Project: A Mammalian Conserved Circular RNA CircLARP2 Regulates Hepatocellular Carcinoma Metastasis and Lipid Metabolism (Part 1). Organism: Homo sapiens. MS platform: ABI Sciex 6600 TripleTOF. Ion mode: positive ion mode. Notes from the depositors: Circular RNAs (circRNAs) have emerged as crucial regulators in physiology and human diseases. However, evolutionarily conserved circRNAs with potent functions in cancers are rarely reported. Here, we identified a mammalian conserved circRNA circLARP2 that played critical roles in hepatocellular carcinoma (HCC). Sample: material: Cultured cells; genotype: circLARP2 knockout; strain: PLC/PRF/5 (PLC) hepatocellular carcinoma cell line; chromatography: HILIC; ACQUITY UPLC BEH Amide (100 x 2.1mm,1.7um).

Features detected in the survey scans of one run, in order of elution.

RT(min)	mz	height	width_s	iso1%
5.06	709.112	2.8e3	5	-
5.06	791.103	2.3e3	4	-
5.06	559.064	2.2e3	3	-
5.07	707.088	1.4e4	5	27
5.07	543.083	1.4e4	5	-
5.07	789.090	8.2e3	5	-
5.07	706.528	5.6e3	5	-
5.07	490.960	4.9e3	5	-
5.07	1101.017	4.8e3	7	-
5.07	381.096	4.5e3	5	-
5.07	227.051	4.1e3	3	-
5.07	500.988	3.7e3	15	-
5.07	703.977	3.2e3	13	-
5.07	736.964	3.1e3	11	-
5.07	978.504	2.9e3	5	-
5.08	870.534	1.7e4	6	53
5.08	788.531	1.6e4	5	18
5.08	829.535	1.6e4	6	-
5.08	1144.063	1.3e4	8	39
5.08	1034.544	1.2e4	5	76
5.08	911.540	1.2e4	5	39
5.08	993.548	1.1e4	6	58
5.08	1075.540	1.0e4	6	38
5.08	1116.546	1.0e4	3	99
5.08	1198.549	7.9e3	5	48
5.08	1157.545	6.9e3	6	35
5.08	461.082	6.3e3	5	-
5.08	871.093	6.3e3	5	-
5.08	665.529	5.8e3	4	-
5.08	892.511	3.0e3	3	-
5.08	323.035	2.7e3	5	-
5.08	408.049	2.7e3	4	-
5.08	800.517	2.4e3	6	-
5.10	268.167	2.0e4	24	-
5.10	952.542	1.5e4	5	29
5.10	747.531	1.4e4	6	-
5.10	186.420	1.3e4	24	-
5.10	514.404	3.5e3	8	-
5.10	922.016	3.0e3	5	-
5.10	828.995	2.8e3	26	-
5.10	747.002	2.7e3	7	-
5.10	654.961	2.5e3	6	-
5.10	664.993	2.3e3	7	-
5.11	683.018	2.6e3	7	-
5.11	269.796	2.5e3	11	-
5.11	732.500	2.4e3	4	-
5.12	933.016	2.9e3	7	-
5.13	1158.051	1.5e4	5	50
5.13	844.521	5.5e3	5	-
5.13	584.983	3.6e3	6	-
5.14	1123.535	1.8e4	5	49
5.14	653.048	1.8e4	3	-
5.14	960.034	1.5e4	4	35
5.14	724.511	1.1e4	3	-
5.14	789.032	8.4e3	8	-
5.14	420.986	5.1e3	4	-
5.14	1194.370	5.1e3	3	-
5.14	1030.033	5.0e3	4	-
5.14	830.543	4.8e3	4	-
5.14	393.059	3.9e3	3	-
5.14	943.008	3.4e3	3	-
5.14	1026.038	3.3e3	5	-
5.15	713.523	1.9e4	4	43
5.15	837.029	1.6e4	4	-
5.15	1083.031	1.5e4	3	-
5.15	1098.023	1.5e4	4	-
5.15	878.029	1.5e4	4	-
5.15	765.514	1.4e4	4	31
5.15	1042.026	1.3e4	5	-
5.15	683.516	1.3e4	3	-
5.15	847.518	1.3e4	4	53
5.15	888.516	1.2e4	3	50
5.15	806.515	1.2e4	3	52
5.15	755.024	1.2e4	4	-
5.15	953.034	1.1e4	14	-
5.15	1001.532	1.1e4	3	-
5.15	1180.018	1.1e4	5	45
5.15	929.521	1.1e4	4	72
5.15	1124.040	1.0e4	4	87
5.15	672.520	9.4e3	3	-
5.15	1165.038	9.0e3	4	-
5.15	1093.520	9.0e3	5	38
5.15	407.041	6.5e3	9	-
5.15	1175.526	6.1e3	3	83
5.15	1012.026	5.9e3	5	-
5.15	1194.039	5.4e3	3	-
5.15	1167.370	5.2e3	5	-
5.15	1094.032	5.2e3	3	66
5.15	1057.359	5.2e3	3	151
5.15	1002.692	5.0e3	3	133
5.15	871.540	5.0e3	8	-
5.15	1139.706	4.9e3	3	-
5.15	921.036	4.8e3	3	-
5.15	930.510	4.7e3	3	-
5.15	1084.697	4.5e3	3	185
5.15	725.015	4.3e3	3	-
5.15	861.017	4.2e3	3	-
5.15	1194.706	4.0e3	3	-
5.15	1030.368	3.9e3	3	-
5.15	1087.031	3.4e3	8	-
5.15	1011.026	2.8e3	8	-
5.15	1107.017	2.6e3	5	89
5.15	789.532	2.6e3	4	-
5.16	796.023	1.3e4	4	-
5.16	970.523	7.8e3	3	75
5.16	928.032	7.7e3	5	-
5.16	1052.529	7.5e3	4	89
5.16	1134.523	5.5e3	5	118
5.17	766.036	5.9e3	3	-
5.17	1174.036	3.8e3	17	-
5.17	845.526	2.3e3	5	-
5.18	602.036	1.5e4	3	-
5.18	520.031	1.0e4	4	-
5.18	274.026	7.2e3	3	-
5.18	684.039	6.8e3	3	-
5.18	1092.023	5.2e3	7	-
5.18	1050.024	3.6e3	10	-
5.19	846.023	1.2e4	15	-
5.19	1144.365	1.2e4	11	-
5.19	1199.027	1.1e4	4	-
5.19	803.520	9.2e3	11	-
5.19	968.531	2.3e3	5	-
5.21	952.354	1.6e4	9	-
5.21	721.014	1.3e4	13	-
5.21	1007.692	9.3e3	7	-
5.21	436.009	7.8e3	21	-
5.21	638.509	7.3e3	9	-
5.21	980.692	4.7e3	7	-
5.22	854.997	2.0e4	16	-
5.22	978.000	2.0e4	16	28
5.22	1091.030	1.8e4	16	-
5.22	1061.689	1.7e4	9	35
5.22	431.662	1.2e4	13	-
5.22	898.016	1.1e4	6	-
5.22	1131.533	9.9e3	9	-
5.22	980.356	7.8e3	7	-
5.22	922.139	5.2e3	14	-
5.22	925.351	5.0e3	5	97
5.22	870.688	3.7e3	6	-
5.22	1150.776	3.0e3	3	-
5.22	1097.350	2.2e3	6	-
5.23	1034.350	1.7e4	7	21
5.23	814.496	1.5e4	9	-
5.23	1101.004	1.3e4	14	-
5.23	600.015	1.1e4	17	-
5.23	1117.030	9.3e3	11	-
5.23	676.899	7.5e3	14	38
5.23	691.997	5.1e3	3	-
5.23	1071.979	2.3e3	7	77
5.24	979.687	1.6e4	10	-
5.24	1198.706	1.3e4	9	-
5.24	1142.004	1.1e4	14	40
5.24	1183.008	1.1e4	15	77
5.24	1151.682	5.7e3	5	-
5.24	758.646	5.6e3	17	-
5.24	514.410	5.3e3	6	-
5.24	1152.014	4.2e3	5	-
5.24	1042.339	4.1e3	7	-
5.24	898.363	4.0e3	5	-
5.24	1145.030	3.8e3	6	-
5.24	847.028	3.5e3	10	-
5.24	1090.359	2.6e3	5	-
5.24	1172.381	2.6e3	3	-
5.24	1187.001	2.5e3	19	-
5.24	1116.358	2.0e4	7	-
5.24	1034.690	1.5e4	8	8
5.24	1198.693	1.4e4	7	12
5.24	1035.025	1.2e4	7	-
5.24	1171.696	1.2e4	8	-
5.24	773.496	1.2e4	17	-
5.24	937.502	1.1e4	14	56
5.24	855.496	1.0e4	16	-
5.24	1007.359	9.6e3	7	13
5.24	1199.042	8.3e3	12	-
5.24	703.967	6.6e3	4	-
5.24	925.362	5.0e3	7	96
5.24	896.999	4.8e3	16	-
5.24	1132.034	4.7e3	10	-
5.24	1020.008	4.7e3	6	-
5.24	743.979	3.8e3	5	-
5.24	799.517	3.7e3	5	-
5.24	106.997	3.2e3	14	-
5.24	759.637	2.3e3	7	-
5.25	896.499	1.2e4	16	15
5.25	897.683	1.0e4	9	-
5.25	1060.506	8.7e3	15	-
5.25	764.025	8.3e3	18	-
5.25	1035.346	5.4e3	4	-
5.25	1102.006	4.3e3	7	-
5.25	1050.041	3.9e3	5	-
5.25	519.014	3.5e3	14	-
5.25	1070.019	3.3e3	7	-
5.25	1152.352	3.1e3	3	-
5.25	529.021	2.6e3	10	-
5.25	929.022	2.4e3	12	-
5.25	1196.993	2.2e3	5	-
5.26	1143.690	1.7e4	9	121
5.26	1061.697	1.7e4	9	112
5.26	1198.368	1.5e4	10	35
5.26	952.689	1.3e4	9	-
